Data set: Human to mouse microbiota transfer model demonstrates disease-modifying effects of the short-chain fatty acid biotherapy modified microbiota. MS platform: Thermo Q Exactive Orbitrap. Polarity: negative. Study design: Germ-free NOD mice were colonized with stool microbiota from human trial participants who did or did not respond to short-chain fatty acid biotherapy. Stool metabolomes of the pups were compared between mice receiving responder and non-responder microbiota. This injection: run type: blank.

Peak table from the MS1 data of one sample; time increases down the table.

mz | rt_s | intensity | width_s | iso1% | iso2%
251.4213 | 513 | 3.2e4 | 9 | - | -
584.7991 | 513 | 3.0e4 | 10 | - | -
222.1580 | 514 | 3.2e4 | 57 | - | -
417.9747 | 516 | 6.1e4 | 250 | - | -
511.8093 | 516 | 3.5e4 | 32 | - | -
495.8347 | 517 | 4.5e4 | 27 | - | -
576.8026 | 517 | 4.1e4 | 37 | - | -
357.3855 | 517 | 3.0e4 | 10 | - | -
372.8589 | 518 | 6.3e4 | 27 | - | -
528.8024 | 518 | 2.9e4 | 18 | - | -
598.7933 | 519 | 3.2e4 | 13 | - | -
450.8145 | 520 | 3.9e4 | 14 | - | -
613.7979 | 521 | 2.9e4 | 10 | - | -
512.8252 | 523 | 3.7e4 | 20 | - | -
100.9962 | 523 | 2.9e4 | 8 | - | -
431.8670 | 525 | 3.1e4 | 24 | - | -
353.8912 | 525 | 2.9e4 | 12 | - | -
505.9900 | 525 | 4.1e4 | 63 | - | -
248.9272 | 525 | 3.8e4 | 16 | - | -
548.8174 | 526 | 3.5e4 | 7 | - | -
100.9922 | 527 | 4.3e4 | 16 | - | -
568.8286 | 528 | 4.2e4 | 61 | - | -
144.9708 | 530 | 3.9e4 | 13 | - | -
100.9763 | 530 | 3.0e4 | 6 | - | -
251.4210 | 531 | 3.7e4 | 19 | - | -
507.8346 | 531 | 3.3e4 | 24 | - | -
118.0409 | 532 | 3.6e4 | 27 | - | -
134.0472 | 532 | 3.0e4 | 48 | - | -
553.7977 | 533 | 3.6e4 | 23 | - | -
534.8139 | 533 | 3.3e4 | 16 | - | -
345.3780 | 534 | 3.5e4 | 57 | - | -
580.8058 | 535 | 2.9e4 | 8 | - | -
579.8120 | 536 | 3.2e4 | 38 | - | -
206.9396 | 536 | 2.9e4 | 47 | - | -
365.3740 | 537 | 3.0e4 | 35 | - | -
313.9083 | 538 | 3.4e4 | 18 | - | -
196.9354 | 538 | 3.2e4 | 80 | - | -
717.9167 | 539 | 3.2e4 | 18 | - | -
368.8690 | 542 | 6.7e4 | 147 | - | -
483.9461 | 542 | 5.4e4 | 67 | - | -
